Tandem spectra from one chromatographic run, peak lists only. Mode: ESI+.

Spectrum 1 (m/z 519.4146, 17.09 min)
204.0913  10
205.2157  8
220.1963  11
268.1810  7
273.8118  46
280.3502  13
281.3380  18
311.3281  11
317.8474  8
334.0771  23
344.2529  10
358.8941  22
361.3387  12
383.1707  15
384.8395  37
394.9378  11
395.6843  9
401.4734  10
416.9278  7
434.1371  33
435.0284  21
437.0473  11
451.1215  24
456.1735  11
459.1853  37
460.0610  13
461.0873  68
477.2442  37
483.9505  10
493.1734  13
496.7782  10
501.5457  100
505.2684  7
508.0952  17
509.8639  7
510.6889  18

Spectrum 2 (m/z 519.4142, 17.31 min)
204.1084  7
231.1698  9
266.2773  10
281.2973  31
333.8433  11
334.8423  17
340.2473  20
343.2194  20
353.4177  8
355.3231  10
362.3917  23
372.0865  30
384.2020  17
392.7935  43
407.2398  16
419.4973  27
426.9406  13
431.1063  8
433.2646  8
434.0962  34
434.9688  16
436.8616  9
438.0900  9
441.1763  7
450.2204  9
451.2108  15
459.2683  38
460.5615  20
461.2634  89
462.2847  13
477.2214  75
501.4884  100
503.4335  10
509.4105  12
510.8893  68
513.5021  27

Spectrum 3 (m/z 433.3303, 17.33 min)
127.1173  76
141.0999  84
149.0746  29
275.0671  98
289.0830  100
293.1922  29
307.1306  25
320.8897  19
322.8959  17
416.2877  6

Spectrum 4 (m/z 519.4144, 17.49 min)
199.0788  9
221.1612  13
240.9216  13
243.8138  12
251.7430  13
280.2536  27
309.1477  9
339.2127  8
357.1940  37
393.0543  30
397.0120  13
403.1760  15
404.3028  9
412.9621  8
416.8021  9
423.7043  33
426.1992  8
433.3269  10
434.2542  19
435.0515  14
437.1799  32
442.8998  19
451.1410  8
459.4301  35
460.8993  100
466.5003  9
474.8591  23
475.9737  24
477.2200  57
483.1913  23
484.1826  11
489.2549  10
497.8857  17
501.3569  94
502.8207  40
510.6614  28

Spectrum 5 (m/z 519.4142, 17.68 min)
154.0910  13
260.9832  9
267.2366  8
281.3246  31
291.1641  22
334.7424  9
343.1183  11
371.4271  14
379.3274  12
384.3974  9
392.6914  34
393.3615  25
401.4244  22
413.2914  23
431.3832  20
433.8796  20
435.1032  40
437.2358  55
443.0977  13
447.3536  13
449.8394  9
451.1189  15
459.0940  46
461.2326  64
461.8638  9
477.0329  36
477.8610  8
479.0747  22
483.4907  23
490.5525  16
492.9381  16
496.7844  12
501.4525  100
502.4937  28
508.0205  21
511.1913  37

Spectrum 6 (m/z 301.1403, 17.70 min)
113.1485  11
159.1031  5
170.1901  8
171.0241  7
181.0711  7
184.1469  6
186.0961  15
189.0907  8
201.2413  13
203.2214  25
212.8940  19
216.2021  14
219.0984  24
227.1569  42
241.2242  43
242.9692  21
245.1206  41
255.2787  63
259.2017  20
259.9201  10
273.0927  14
283.1516  100
284.2652  42

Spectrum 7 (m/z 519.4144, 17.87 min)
185.0380  34
223.0624  32
252.2585  76
280.3132  23
297.3377  23
317.3254  23
333.9509  23
338.9294  34
356.3991  18
361.1553  35
370.7964  34
371.6594  16
383.1696  22
385.4353  40
386.3844  17
392.6521  89
413.0979  15
415.4633  22
428.0376  14
434.0656  94
435.0428  30
437.2615  62
442.9992  28
452.1868  44
459.2113  43
461.2575  83
475.1298  39
477.0182  100
478.1108  32
480.3363  16
497.4797  39
501.0341  51
502.4289  60
503.2752  24
510.6222  88
516.9882  16

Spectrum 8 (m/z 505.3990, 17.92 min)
422.9678  4
447.3961  7
487.2928  11
496.8488  100
497.4823  39

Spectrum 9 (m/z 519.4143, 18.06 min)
242.0226  10
243.1908  14
263.3114  19
292.2742  9
343.2599  24
377.8420  12
385.2749  10
389.1613  14
393.1521  29
400.9347  35
402.3459  13
410.0995  12
416.0417  16
431.4486  10
434.6637  49
435.3397  23
436.1947  14
437.7821  14
443.2984  16
447.0119  9
459.1717  50
461.1216  75
461.9954  13
463.4911  22
470.9525  12
475.4832  10
476.9174  36
479.3640  13
490.2797  13
497.4539  14
501.4796  100
502.4168  17
503.3406  16
507.8984  51
510.3230  23
511.3801  22

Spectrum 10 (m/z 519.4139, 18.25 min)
235.1717  9
262.2958  9
295.1627  14
313.1738  8
343.2736  12
357.2881  8
381.3289  8
385.4467  17
392.9475  46
396.2798  13
403.2097  21
421.2033  11
424.0746  17
429.3560  19
434.0596  10
434.9239  8
437.1488  20
437.8291  9
442.8365  18
451.1895  29
455.9342  9
459.3601  44
461.4253  30
462.1629  9
463.1877  9
476.0953  14
477.1974  33
478.1967  10
479.2768  19
483.2553  16
489.1819  8
490.3133  39
501.2950  100
502.3462  58
503.2751  8
507.9881  15

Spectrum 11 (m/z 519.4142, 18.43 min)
128.9845  8
229.9323  28
243.7541  10
280.8305  66
299.0866  19
333.7616  11
343.2214  20
351.3531  9
365.1639  7
380.0307  14
384.2900  21
385.3729  22
391.1188  9
392.7390  26
397.1747  13
401.2516  8
433.0806  11
433.9374  11
435.2148  16
437.0587  33
437.9625  9
459.0551  23
460.2282  7
461.1631  35
463.3456  10
477.2927  19
478.3927  10
480.9368  8
484.1006  10
491.5980  11
493.1107  23
497.8366  7
501.4650  100
502.4513  31
503.2613  73
510.9763  27

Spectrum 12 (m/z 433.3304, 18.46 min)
85.0876  49
99.0707  24
127.0448  77
141.0557  84
149.0477  37
275.0492  92
289.0156  100
293.0636  33
307.0740  28
320.9009  21
322.8346  16
415.1910  8
416.2303  5

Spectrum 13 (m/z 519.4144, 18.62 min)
169.1914  13
252.1636  10
269.0296  20
281.2950  19
305.3611  11
319.0378  19
332.7801  21
343.0941  25
355.7730  23
357.2141  23
365.2194  11
368.7027  30
375.1933  12
385.1808  22
392.4683  23
393.2687  60
401.0826  13
424.0253  25
424.9710  17
435.2303  33
437.0142  57
442.4030  12
451.1365  12
460.5148  23
461.2034  75
476.4649  30
477.2148  53
478.0851  29
479.1143  13
483.2619  17
499.1267  20
501.4190  100
502.3606  24
503.3640  15
510.3961  20
511.0084  38

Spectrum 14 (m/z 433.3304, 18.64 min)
127.0834  80
141.1211  85
148.9899  27
275.0958  100
289.0938  98
293.1900  31
307.2037  28
321.0285  23
322.9961  21
351.2260  4
415.2256  7
416.3368  5

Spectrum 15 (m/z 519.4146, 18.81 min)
184.8277  12
251.7209  13
265.2305  13
273.9382  24
295.1577  11
342.8904  21
356.2539  19
357.4407  13
377.7000  41
379.1733  10
383.7528  9
385.4620  22
392.8648  58
401.1400  13
403.3372  11
413.0012  11
433.2659  16
434.2523  42
434.9667  17
437.0990  42
441.1952  18
445.4221  16
446.2325  13
458.2370  26
459.3420  54
461.0924  38
462.2455  14
475.1078  29
477.2181  96
483.1153  9
493.2935  10
501.4357  100
502.3623  19
507.7774  13
510.6689  41
511.5046  20

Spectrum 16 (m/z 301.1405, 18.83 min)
129.0876  17
167.1127  21
171.0205  13
196.2473  12
216.2497  9
217.1960  13
219.1053  22
240.2149  85
241.0500  29
242.3029  5
243.2029  51
246.9482  9
255.1718  87
283.2018  100
284.1488  45

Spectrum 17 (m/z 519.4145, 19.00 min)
251.7797  27
265.3336  24
280.3339  16
283.0938  26
299.1878  23
300.2582  38
320.6819  50
358.2010  25
377.6837  20
384.4745  27
393.3750  30
395.0109  19
403.3182  33
413.2111  22
414.9200  16
434.1318  31
435.2043  45
435.8405  17
437.1668  46
438.3869  20
450.8808  37
452.9698  16
457.2133  20
459.2816  75
461.0406  75
471.9231  21
475.4367  23
477.1448  46
479.3180  24
484.1781  18
501.5386  100
502.4034  22
503.3371  36
504.2891  45
510.4127  29
514.1006  23

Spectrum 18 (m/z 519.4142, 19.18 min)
144.9286  13
221.1833  32
252.1985  14
259.2250  16
265.1725  20
333.3712  14
334.2267  17
343.2114  19
344.2390  21
358.2115  16
371.1703  19
391.0330  12
392.3249  28
392.9979  32
399.8687  18
421.2773  13
423.6638  32
431.4476  21
434.2475  27
435.3653  30
437.1898  77
443.0894  17
444.7360  12
447.4405  17
450.9817  56
456.9034  14
459.4135  32
460.2053  16
461.1874  72
461.8207  44
476.5009  12
477.1905  19
499.0553  18
501.3583  100
502.1370  44
510.9279  75

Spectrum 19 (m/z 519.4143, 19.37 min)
170.8374  11
361.2409  10
368.9756  17
384.7895  67
391.2257  11
392.9337  71
401.2140  15
402.8217  7
418.2332  11
423.9532  16
427.3249  9
429.3369  12
434.2705  26
435.2430  45
437.1744  63
437.9741  20
451.1646  32
452.0730  18
459.2029  48
460.2965  17
461.2797  100
463.3846  11
464.3222  13
469.1742  10
473.2861  21
475.3262  16
477.2067  36
479.0037  14
493.2026  10
501.4406  73
502.5579  37
507.7956  18
510.4808  12
511.1542  27
513.2305  19
513.8760  15

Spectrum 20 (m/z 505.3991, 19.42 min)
329.2524  6
419.9753  4
447.0024  8
487.3284  13
488.2633  7
496.8101  100
497.4476  34
505.4014  8

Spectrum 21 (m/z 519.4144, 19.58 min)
177.1129  21
198.9558  11
265.1606  13
287.2630  10
319.2688  19
355.2335  29
370.1212  14
377.9247  20
384.2700  24
392.9263  14
400.7616  35
403.1458  40
417.2310  10
430.3238  10
431.2981  11
433.3607  16
433.9747  9
434.9740  26
437.1274  40
438.0072  10
442.7422  43
459.2546  30
460.5492  20
461.2752  84
464.4489  13
473.3702  12
474.9943  10
476.0998  22
477.3543  32
483.2419  16
491.5695  10
501.4767  100
502.1691  26
503.1299  24
508.3631  28
510.6116  71

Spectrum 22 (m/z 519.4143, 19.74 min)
128.9763  9
249.1991  10
251.8474  7
280.2304  15
289.1753  8
319.1107  8
343.2446  35
357.2426  10
377.2586  12
379.1967  16
393.2113  14
394.0248  9
401.1420  13
414.4049  8
423.1495  12
425.2646  14
432.2153  15
434.4248  9
437.2327  18
438.1031  16
443.3638  23
451.3011  15
459.3178  41
460.4207  12
461.1442  19
462.0590  7
463.2698  11
475.2950  9
477.4135  13
479.1768  14
483.3772  12
493.1118  22
501.4708  100
502.3957  14
503.4364  10
510.9420  20

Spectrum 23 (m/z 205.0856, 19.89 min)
99.0579  31
127.1368  23
129.9334  30
146.9122  34
148.9185  29
149.1311  39
159.9975  40
162.1277  47
164.9203  100
205.0869  95

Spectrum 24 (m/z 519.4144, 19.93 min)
184.9040  11
192.9936  9
221.1416  10
280.3508  16
287.0024  9
341.2092  13
351.2349  9
358.9583  10
368.9085  14
385.1601  8
393.3613  10
398.9240  9
401.0685  28
405.2650  7
406.2805  7
415.8269  9
429.7185  11
434.0839  24
435.0664  25
435.7706  11
436.8845  20
443.2099  9
447.3784  8
451.5109  13
460.4307  26
461.2467  29
476.2112  17
477.2227  39
483.3241  10
489.4059  7
491.9256  16
492.9488  10
500.7846  12
501.4566  100
502.3269  20
511.0744  28

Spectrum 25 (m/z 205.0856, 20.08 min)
146.9122  33
159.9977  49
164.9213  93
177.0656  33
205.0892  100

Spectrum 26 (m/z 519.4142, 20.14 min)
128.8564  12
183.0193  10
184.9536  7
186.1140  8
199.2310  17
264.2974  15
281.3107  14
295.1260  15
323.9170  8
333.7758  11
355.9585  11
383.1655  15
384.2865  22
392.9453  47
403.1431  12
405.2295  17
416.6659  13
421.8546  19
431.6575  13
432.3287  10
434.1144  28
435.1538  29
437.1205  31
438.1321  22
450.9995  26
451.9280  16
461.1132  43
461.8606  12
463.4091  14
473.2550  16
475.2738  20
477.2839  18
479.0846  8
501.4568  100
502.1837  16
510.8954  10

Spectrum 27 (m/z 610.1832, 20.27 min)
147.0657  4
149.0449  14
221.0845  31
239.0950  10
266.9991  10
281.0510  19
285.0095  21
299.0616  14
355.0698  100
400.9846  16
415.0364  11
418.9953  5

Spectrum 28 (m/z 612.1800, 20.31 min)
147.0656  7
149.0449  23
151.0417  4
221.0845  38
222.0851  10
223.0810  14
239.0951  11
266.9993  13
267.9983  4
268.9960  9
281.0508  19
282.0518  8
283.0481  14
285.0095  21
286.0094  10
287.0067  16
299.0616  15
300.0630  6
301.0586  10
355.0698  72
356.0706  48
357.0677  100
400.9843  7
401.9845  7
402.9822  20
415.0358  6
416.0366  5
417.0349  14
420.9926  7

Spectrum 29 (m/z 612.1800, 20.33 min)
221.0184  6
280.9453  4
355.0107  54
356.0175  43
357.0034  100
373.0001  5
579.0356  9
595.3630  15

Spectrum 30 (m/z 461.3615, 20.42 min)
83.1043  7
85.0944  41
99.0892  51
113.0940  7
141.0884  81
149.0042  19
155.0848  60
167.0132  4
289.0816  100
303.0855  79
307.1666  50
321.1867  36
443.3739  6
452.8211  16

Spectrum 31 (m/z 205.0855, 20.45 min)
103.9904  21
103.9948  26
137.8248  29
153.1184  33
159.9982  36
162.1273  52
164.9208  100

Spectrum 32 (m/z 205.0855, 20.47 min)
107.0875  4
146.9653  14
149.0543  100
187.2128  11

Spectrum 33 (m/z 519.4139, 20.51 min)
119.1174  13
141.1019  15
266.2011  18
281.2159  28
311.9240  31
319.0617  18
338.7435  15
343.1794  21
355.2850  25
355.9213  34
357.3366  32
378.4463  33
379.4326  27
382.9169  17
384.2817  44
385.1478  47
389.3463  40
392.9935  14
401.3096  12
403.3506  20
433.2468  35
434.8208  37
437.0421  37
449.4935  17
451.2604  27
459.2169  73
460.2477  19
461.2507  59
462.1892  22
476.3411  26
477.2712  40
483.9071  24
485.2097  14
491.9482  13
501.4812  100
502.4543  24

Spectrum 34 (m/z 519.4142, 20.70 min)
183.0371  15
249.2947  11
252.2579  15
265.3140  9
301.9543  10
333.2520  9
356.1541  14
357.1284  20
361.3571  30
375.7103  13
379.2785  24
389.3887  25
392.8375  32
404.7928  14
407.2854  46
434.1573  30
435.0990  14
436.9454  18
438.1900  8
451.1797  38
459.3547  33
461.2027  56
462.3807  21
465.0919  7
477.1383  31
478.1693  12
479.1401  15
483.5478  11
492.9058  9
497.2674  10
500.9167  24
501.5807  100
502.3683  19
503.0468  9
508.1276  11
511.1786  23

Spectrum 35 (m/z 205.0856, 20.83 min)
112.9456  36
159.9982  58
160.1636  30
162.1277  64
164.9200  100
188.7714  30

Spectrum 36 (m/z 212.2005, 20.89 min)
124.0697  13
127.1438  11
130.1473  5
142.0331  20
151.1973  10
152.1930  100
169.1599  8
170.0764  7
194.1627  47
195.0114  7

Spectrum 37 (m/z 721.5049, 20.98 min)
269.1035  13
275.1785  13
283.2929  43
284.2917  15
372.2163  10
449.4116  9
463.3519  37
464.4306  35
465.3465  22
500.9485  11
508.9675  11
509.6561  10
551.3384  16
561.4481  17
574.5768  37
581.3441  14
587.4671  15
588.6893  16
592.7037  16
595.2880  24
606.6730  26
623.7081  17
636.6475  35
639.1478  28
653.3166  24
657.7099  10
660.8589  14
661.8250  13
663.3771  36
664.2921  10
676.8727  11
678.1575  13
685.0709  11
689.8525  17
703.1887  100
704.7478  35

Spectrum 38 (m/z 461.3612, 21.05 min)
85.1097  44
99.0702  49
141.1095  80
148.9724  19
155.0722  72
289.0675  100
303.1492  79
307.1211  48
321.1552  38
452.8054  13

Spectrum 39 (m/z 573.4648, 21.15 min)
128.9536  100
133.0863  40
251.2387  18
286.2824  21
317.0540  18
329.2333  18
349.8953  21
357.1461  33
371.1610  58
375.9883  21
526.8437  17
559.7609  19

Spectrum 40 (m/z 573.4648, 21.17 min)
265.2023  13
286.2790  14
300.2526  32
357.3390  13
386.4638  15
388.8798  19
405.3578  26
429.2104  14
431.1709  13
433.2586  31
439.3838  13
441.3562  17
455.5266  30
456.3883  18
463.5675  16
467.3059  17
468.4394  19
479.0696  12
488.1885  40
489.2662  73
491.1774  36
492.1014  13
506.0604  22
509.5262  17
513.2163  23
514.2324  16
515.2960  59
530.6195  20
543.3586  12
547.0012  19
554.7684  28
555.5325  21
556.5621  52
564.5197  100
565.2013  15
567.9526  12

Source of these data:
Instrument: LTQ Velos ETD
Run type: blank
Method: LC-MS/MS lipidomics positive mode
Dataset: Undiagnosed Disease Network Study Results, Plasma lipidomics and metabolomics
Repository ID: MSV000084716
